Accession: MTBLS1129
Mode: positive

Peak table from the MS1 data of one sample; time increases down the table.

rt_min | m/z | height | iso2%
7.02 | 290.138 | 6.1e3 | -
7.02 | 494.316 | 6.0e3 | -
7.02 | 583.266 | 6.0e3 | -
7.02 | 588.259 | 5.8e3 | -
7.02 | 302.615 | 5.4e3 | -
7.02 | 270.144 | 5.3e3 | -
7.02 | 807.572 | 4.9e3 | -
7.02 | 798.541 | 4.7e3 | -
7.02 | 279.612 | 4.6e3 | -
7.02 | 600.466 | 4.4e3 | -
7.02 | 893.555 | 4.1e3 | -
7.02 | 271.980 | 3.8e3 | -
7.02 | 611.920 | 3.6e3 | -
7.02 | 605.250 | 3.6e3 | -
7.02 | 620.198 | 3.4e3 | -
7.02 | 280.098 | 2.8e3 | -
7.02 | 741.528 | 2.8e3 | -
7.03 | 538.244 | 2.0e4 | 43
7.03 | 963.637 | 1.2e4 | 14
7.03 | 504.533 | 1.0e4 | -
7.03 | 483.945 | 7.3e3 | -
7.03 | 464.531 | 6.1e3 | -
7.03 | 520.769 | 5.6e3 | -
7.03 | 493.810 | 5.4e3 | -
7.03 | 985.608 | 5.3e3 | -
7.03 | 512.281 | 4.8e3 | -
7.03 | 640.424 | 3.8e3 | -
7.03 | 459.218 | 3.7e3 | -
7.03 | 443.252 | 3.4e3 | -
7.03 | 760.931 | 3.1e3 | -
7.03 | 367.182 | 3.1e3 | -
7.03 | 461.262 | 2.1e4 | -
7.03 | 310.309 | 2.0e4 | -
7.03 | 500.244 | 8.7e3 | -
7.03 | 421.270 | 8.2e3 | -
7.03 | 252.649 | 4.4e3 | -
7.04 | 370.363 | 4.7e3 | -
7.04 | 515.342 | 4.0e3 | -
7.04 | 514.331 | 1.1e4 | -
7.04 | 556.440 | 4.2e3 | -
7.04 | 177.956 | 3.3e3 | -
7.05 | 541.290 | 7.1e3 | -
7.05 | 531.309 | 6.1e3 | -
7.05 | 632.943 | 3.0e3 | -
7.05 | 500.800 | 3.0e3 | -
7.05 | 646.278 | 1.7e4 | 23
7.05 | 526.023 | 1.7e4 | -
7.05 | 546.774 | 1.6e4 | -
7.05 | 530.378 | 8.3e3 | -
7.05 | 283.661 | 4.3e3 | -
7.05 | 291.646 | 4.2e3 | -
7.06 | 290.665 | 2.1e4 | -
7.06 | 282.673 | 1.5e4 | -
7.06 | 625.311 | 1.1e4 | -
7.06 | 294.189 | 8.6e3 | -
7.06 | 592.344 | 7.9e3 | 22
7.06 | 552.328 | 5.9e3 | -
7.06 | 554.333 | 5.3e3 | -
7.06 | 315.649 | 5.2e3 | -
7.06 | 805.024 | 3.2e3 | -
7.06 | 375.212 | 2.9e3 | -
7.06 | 323.639 | 1.2e4 | -
7.06 | 626.301 | 6.8e3 | -
7.06 | 614.339 | 6.7e3 | -
7.06 | 303.192 | 5.6e3 | -
7.06 | 535.357 | 5.4e3 | -
7.06 | 311.163 | 5.2e3 | -
7.06 | 630.304 | 3.6e3 | -
7.06 | 593.341 | 3.2e3 | -
7.06 | 632.951 | 3.2e3 | -
7.06 | 661.449 | 2.9e3 | -
7.07 | 609.324 | 1.2e4 | -
7.07 | 735.420 | 1.0e4 | -
7.07 | 332.630 | 5.7e3 | -
7.07 | 512.413 | 5.3e3 | -
7.07 | 709.490 | 3.2e3 | -
7.08 | 600.402 | 4.2e3 | -
7.08 | 468.391 | 6.1e3 | -
7.10 | 355.282 | 3.5e3 | -
7.10 | 473.348 | 3.5e3 | -
7.10 | 429.317 | 5.8e3 | -
7.10 | 372.276 | 4.7e3 | -
7.10 | 100.510 | 4.0e3 | -
7.10 | 280.095 | 3.0e3 | -
7.11 | 724.529 | 4.3e3 | -
7.11 | 239.962 | 3.0e3 | -
7.11 | 255.945 | 2.9e3 | -
7.11 | 363.310 | 3.5e3 | -
7.11 | 472.357 | 3.1e3 | -
7.11 | 280.263 | 3.0e3 | -
7.12 | 143.995 | 6.4e3 | -
7.12 | 475.281 | 6.4e3 | -
7.12 | 385.293 | 5.9e3 | -
7.12 | 441.297 | 5.5e3 | -
7.12 | 731.542 | 4.9e3 | -
7.12 | 362.244 | 3.4e3 | -
7.13 | 297.239 | 5.5e3 | -
7.13 | 367.318 | 3.9e3 | -
7.13 | 359.244 | 3.1e3 | -
7.13 | 530.322 | 1.0e4 | -
7.13 | 273.646 | 5.3e3 | -
7.13 | 490.332 | 4.2e3 | -
7.13 | 367.324 | 4.1e3 | -
7.14 | 339.288 | 7.7e3 | -
7.14 | 454.384 | 4.1e3 | -
7.14 | 425.266 | 1.9e4 | -
7.14 | 403.283 | 9.5e3 | -
7.14 | 454.392 | 3.9e3 | -
7.14 | 221.120 | 3.5e3 | -
7.14 | 445.336 | 3.0e3 | -
7.15 | 634.336 | 4.1e3 | -
7.15 | 294.671 | 1.8e4 | -
7.15 | 344.260 | 8.8e3 | -
7.15 | 550.623 | 2.9e3 | -
7.16 | 165.989 | 9.4e3 | -
7.16 | 239.966 | 2.9e3 | -
7.16 | 450.307 | 6.7e3 | -
7.16 | 133.063 | 4.1e3 | -
7.17 | 706.526 | 5.2e3 | -
7.17 | 472.362 | 3.8e3 | -
7.17 | 504.342 | 4.8e3 | -
7.17 | 124.961 | 3.0e3 | -
7.18 | 372.272 | 4.7e3 | -
7.19 | 229.139 | 5.2e3 | -
7.19 | 409.293 | 3.1e3 | -
7.20 | 731.535 | 5.3e3 | -
7.20 | 325.198 | 4.1e3 | -
7.21 | 285.221 | 7.0e3 | -
7.21 | 388.393 | 5.9e3 | -
7.21 | 359.149 | 5.7e3 | -
7.21 | 751.400 | 4.6e3 | -
7.22 | 893.556 | 4.5e3 | -
7.22 | 833.583 | 3.4e3 | -
7.22 | 447.284 | 3.4e3 | -
7.22 | 271.616 | 2.9e3 | -
7.22 | 253.649 | 1.5e4 | -
7.22 | 445.267 | 1.4e4 | -
7.22 | 300.289 | 9.5e3 | -
7.22 | 484.249 | 7.5e3 | -
7.22 | 779.535 | 5.9e3 | -
7.22 | 828.548 | 4.5e3 | -
7.22 | 567.270 | 4.4e3 | -
7.22 | 805.553 | 4.0e3 | -
7.22 | 632.431 | 3.8e3 | -
7.22 | 265.166 | 3.8e3 | -
7.22 | 451.336 | 3.8e3 | -
7.22 | 865.523 | 3.6e3 | -
7.22 | 969.593 | 3.5e3 | -
7.22 | 477.313 | 3.1e3 | -
7.22 | 488.538 | 2.9e3 | -
7.23 | 466.829 | 2.2e4 | -
7.23 | 522.248 | 1.4e4 | -
7.23 | 485.301 | 1.4e4 | -
7.23 | 867.542 | 1.2e4 | 11
7.23 | 312.325 | 8.8e3 | -
7.23 | 486.309 | 8.0e3 | -
7.23 | 524.256 | 7.6e3 | -
7.23 | 448.314 | 7.3e3 | -
7.23 | 463.255 | 7.2e3 | 23
7.23 | 506.294 | 7.1e3 | -
7.23 | 798.541 | 6.9e3 | -
7.23 | 534.306 | 5.5e3 | -
7.23 | 392.289 | 5.4e3 | -
7.23 | 502.258 | 4.9e3 | -
7.23 | 261.643 | 4.6e3 | -
7.23 | 265.170 | 4.2e3 | -
7.23 | 468.564 | 3.9e3 | -
7.23 | 666.479 | 3.5e3 | -
7.23 | 263.237 | 3.2e3 | -
7.23 | 831.563 | 3.0e3 | -
7.24 | 534.300 | 5.9e3 | -
7.24 | 744.590 | 4.0e3 | -
7.24 | 768.575 | 3.3e3 | -
7.24 | 244.654 | 3.2e3 | -
7.24 | 603.922 | 2.8e3 | -
7.24 | 530.357 | 1.8e4 | -
7.24 | 273.667 | 4.6e3 | -
7.25 | 733.402 | 6.9e3 | -
7.25 | 379.283 | 5.2e3 | -
7.25 | 401.264 | 4.5e3 | -
7.25 | 427.305 | 4.4e3 | -
7.26 | 282.635 | 3.5e3 | -
7.26 | 362.244 | 3.3e3 | -
7.26 | 482.419 | 1.7e4 | -
7.26 | 104.106 | 1.6e4 | -
7.26 | 486.108 | 8.7e3 | -
7.26 | 564.262 | 2.8e3 | -
7.27 | 548.294 | 7.2e3 | -
7.27 | 445.117 | 4.8e3 | -
7.27 | 472.360 | 3.1e3 | -
7.27 | 282.281 | 4.7e3 | -
7.27 | 383.276 | 3.7e3 | -
7.28 | 341.304 | 6.5e3 | -
7.28 | 317.178 | 9.5e3 | -
7.28 | 229.139 | 5.0e3 | -
7.29 | 335.149 | 5.7e3 | -
7.30 | 197.173 | 1.6e4 | -
7.30 | 489.361 | 5.8e3 | -
7.30 | 472.367 | 3.2e3 | -
7.30 | 338.340 | 3.0e3 | -
7.30 | 751.411 | 8.3e3 | -
7.31 | 494.354 | 9.7e3 | -
7.31 | 340.393 | 5.4e3 | -
7.31 | 790.554 | 3.1e3 | -
7.31 | 399.328 | 3.0e3 | -
7.31 | 265.650 | 3.0e3 | -
7.32 | 514.326 | 1.0e4 | -
7.32 | 548.406 | 6.9e3 | -
7.32 | 437.195 | 3.9e3 | -
7.32 | 189.129 | 3.5e3 | -
7.32 | 166.104 | 3.4e3 | -
7.33 | 377.266 | 2.2e4 | -
7.33 | 439.236 | 1.3e4 | -
7.33 | 245.224 | 1.1e4 | -
7.33 | 197.622 | 4.8e3 | -
7.33 | 427.303 | 4.6e3 | -
7.33 | 534.390 | 3.6e3 | -
7.33 | 423.258 | 3.3e3 | -
7.33 | 206.105 | 3.0e3 | -
7.33 | 355.283 | 1.3e4 | -
7.34 | 536.407 | 7.4e3 | -
7.34 | 359.243 | 3.2e3 | -
7.35 | 166.099 | 3.5e3 | -
7.35 | 407.270 | 3.1e3 | -
7.35 | 311.253 | 3.6e3 | -
7.35 | 362.237 | 3.5e3 | -
7.35 | 601.516 | 3.1e3 | -
7.36 | 489.357 | 5.8e3 | -
7.36 | 145.954 | 3.0e3 | -
7.36 | 344.261 | 1.2e4 | 12
7.36 | 746.593 | 4.5e3 | -
7.36 | 348.286 | 3.6e3 | -
7.36 | 384.301 | 2.9e3 | -
7.37 | 400.770 | 3.4e3 | -
7.37 | 538.341 | 3.4e3 | -
7.37 | 326.305 | 1.5e4 | -
7.38 | 494.317 | 5.5e3 | -
7.38 | 428.334 | 5.5e3 | -
7.38 | 472.361 | 4.6e3 | -
7.38 | 184.984 | 8.3e3 | -
7.38 | 149.081 | 4.5e3 | -
7.39 | 217.104 | 6.9e3 | -
7.39 | 516.385 | 3.3e3 | -
7.39 | 236.070 | 2.9e3 | -
7.39 | 229.139 | 5.8e3 | -
7.39 | 384.306 | 2.9e3 | -
7.39 | 460.272 | 2.8e3 | -
7.40 | 478.328 | 9.3e3 | -
7.40 | 143.959 | 7.1e3 | -
7.40 | 504.343 | 5.4e3 | -
7.40 | 472.365 | 4.3e3 | -
7.40 | 461.284 | 3.0e3 | -
7.40 | 614.483 | 2.9e3 | -
7.40 | 751.394 | 8.7e3 | -
7.40 | 338.342 | 3.6e3 | -
7.40 | 445.331 | 3.0e3 | -
7.41 | 496.340 | 5.8e3 | -
7.42 | 833.591 | 3.2e3 | -
7.42 | 280.098 | 3.7e3 | -
7.42 | 893.553 | 3.1e3 | -
7.43 | 125.082 | 8.6e3 | -
7.43 | 538.382 | 7.2e3 | -
7.43 | 546.484 | 4.8e3 | -
7.43 | 372.276 | 4.2e3 | -
7.43 | 560.379 | 3.6e3 | -
7.43 | 326.165 | 2.9e3 | -
7.43 | 308.188 | 3.6e3 | -
7.43 | 570.457 | 2.9e3 | -
7.45 | 735.582 | 3.2e3 | -
7.46 | 536.410 | 4.2e3 | -
7.46 | 700.491 | 3.4e3 | -
7.46 | 526.432 | 3.4e3 | -
7.46 | 452.170 | 3.3e3 | -
7.46 | 628.536 | 3.2e3 | -
7.46 | 273.183 | 3.2e3 | -
7.46 | 467.117 | 3.0e3 | -
7.46 | 351.218 | 2.0e4 | 15
7.46 | 293.225 | 1.2e4 | -
7.46 | 754.534 | 1.1e4 | -
7.46 | 753.522 | 1.1e4 | -
7.46 | 329.576 | 9.5e3 | -
7.46 | 383.165 | 9.2e3 | -
7.46 | 744.576 | 6.5e3 | -
7.46 | 482.415 | 5.8e3 | -
7.46 | 247.167 | 5.2e3 | -
7.46 | 259.170 | 4.5e3 | -
7.46 | 717.412 | 4.4e3 | -
7.46 | 269.224 | 4.3e3 | -
7.46 | 115.053 | 3.8e3 | -
7.46 | 128.061 | 3.8e3 | -
7.46 | 782.846 | 3.6e3 | -
7.46 | 792.571 | 3.1e3 | -
7.46 | 540.341 | 3.1e3 | -
7.46 | 233.152 | 2.9e3 | -
7.46 | 520.375 | 2.9e3 | -
7.47 | 762.587 | 2.0e4 | -
7.47 | 518.360 | 1.8e4 | -
7.47 | 435.179 | 6.9e3 | -
7.47 | 744.589 | 6.9e3 | -
7.47 | 338.339 | 4.7e3 | -
7.47 | 854.560 | 4.1e3 | -
7.47 | 245.154 | 3.8e3 | -
7.47 | 445.337 | 3.5e3 | -
7.47 | 453.154 | 3.4e3 | -
7.47 | 383.276 | 4.1e3 | -
7.47 | 480.342 | 3.5e3 | -
7.48 | 305.247 | 1.4e4 | -
7.48 | 766.566 | 4.3e3 | -
7.48 | 480.348 | 3.8e3 | -
7.48 | 166.098 | 3.1e3 | -
7.48 | 560.411 | 3.0e3 | -
7.49 | 562.424 | 7.6e3 | -
7.49 | 378.301 | 4.4e3 | -
7.49 | 163.097 | 3.0e3 | -
7.49 | 679.416 | 5.4e3 | -
7.49 | 893.556 | 3.7e3 | -
7.50 | 445.340 | 3.0e3 | -
7.50 | 400.272 | 4.2e3 | -
7.50 | 443.335 | 2.9e3 | -
7.51 | 241.886 | 1.0e4 | -
7.51 | 151.034 | 8.3e3 | -
7.51 | 310.309 | 5.6e3 | -
7.51 | 867.539 | 9.5e3 | -
7.51 | 741.529 | 4.8e3 | -
7.51 | 472.366 | 4.0e3 | -
7.51 | 186.981 | 3.6e3 | -
7.51 | 824.550 | 3.4e3 | -
7.51 | 355.286 | 3.3e3 | -
7.52 | 256.263 | 1.7e4 | -
7.52 | 413.270 | 8.1e3 | -
7.52 | 372.269 | 3.8e3 | -
7.52 | 794.585 | 2.9e3 | -
7.52 | 384.304 | 2.9e3 | -
7.52 | 217.104 | 7.5e3 | -
7.52 | 370.277 | 6.6e3 | -
7.52 | 362.237 | 2.9e3 | -
7.53 | 378.296 | 4.8e3 | -
7.53 | 400.765 | 3.1e3 | -
7.54 | 219.210 | 1.0e4 | -
7.54 | 311.151 | 9.2e3 | 39
7.54 | 238.222 | 4.9e3 | -
7.54 | 255.232 | 3.9e3 | -
7.54 | 293.179 | 3.5e3 | -
7.54 | 352.177 | 8.5e3 | 38
7.54 | 385.345 | 4.0e3 | -
7.54 | 318.226 | 3.2e3 | -
7.55 | 359.238 | 3.8e3 | -
7.55 | 445.332 | 3.3e3 | -
7.55 | 334.202 | 3.1e3 | -
7.55 | 735.675 | 2.0e4 | -
7.55 | 742.775 | 1.6e4 | -
7.55 | 796.547 | 9.8e3 | -
7.55 | 484.437 | 6.3e3 | -
7.56 | 159.076 | 2.1e4 | -
7.56 | 377.183 | 2.1e4 | -
7.56 | 804.398 | 1.2e4 | -
7.56 | 753.359 | 1.1e4 | 45
7.56 | 325.138 | 1.0e4 | -
7.56 | 360.209 | 8.9e3 | -
7.56 | 378.183 | 9.9e3 | -
7.56 | 529.254 | 8.3e3 | -
7.56 | 510.453 | 5.8e3 | -
7.56 | 585.317 | 4.5e3 | -
7.56 | 721.556 | 3.2e3 | -
7.56 | 376.185 | 3.1e3 | -
7.56 | 166.103 | 2.8e3 | -
7.56 | 697.296 | 2.8e3 | -
7.57 | 414.292 | 4.3e3 | -
7.58 | 703.844 | 1.1e4 | -
7.58 | 249.185 | 5.3e3 | -
7.58 | 757.375 | 3.6e3 | -
7.58 | 739.394 | 3.1e3 | -
7.58 | 327.216 | 2.1e4 | -
7.58 | 259.170 | 1.8e4 | -
7.58 | 734.566 | 1.7e4 | -
7.58 | 669.414 | 1.5e4 | 9
7.58 | 687.387 | 1.1e4 | 44
7.58 | 678.504 | 1.1e4 | -
7.58 | 627.533 | 8.8e3 | -
7.58 | 217.155 | 7.4e3 | -
7.58 | 128.061 | 7.3e3 | -
7.58 | 203.178 | 6.4e3 | -
7.58 | 717.681 | 6.0e3 | -
7.58 | 115.053 | 5.6e3 | -
7.58 | 131.084 | 5.5e3 | -
7.58 | 209.153 | 5.4e3 | -
7.58 | 772.608 | 5.2e3 | -
7.58 | 633.515 | 5.0e3 | -
7.58 | 135.116 | 4.9e3 | -
7.58 | 813.681 | 4.5e3 | -
7.58 | 856.578 | 4.5e3 | -
7.58 | 592.468 | 4.4e3 | -
7.58 | 171.115 | 4.4e3 | -
7.58 | 175.147 | 4.3e3 | -
7.58 | 121.100 | 4.2e3 | -
7.58 | 189.124 | 4.0e3 | -
7.58 | 161.095 | 3.8e3 | -
7.58 | 358.160 | 3.6e3 | -
7.58 | 163.147 | 3.6e3 | -
7.58 | 193.119 | 3.5e3 | -
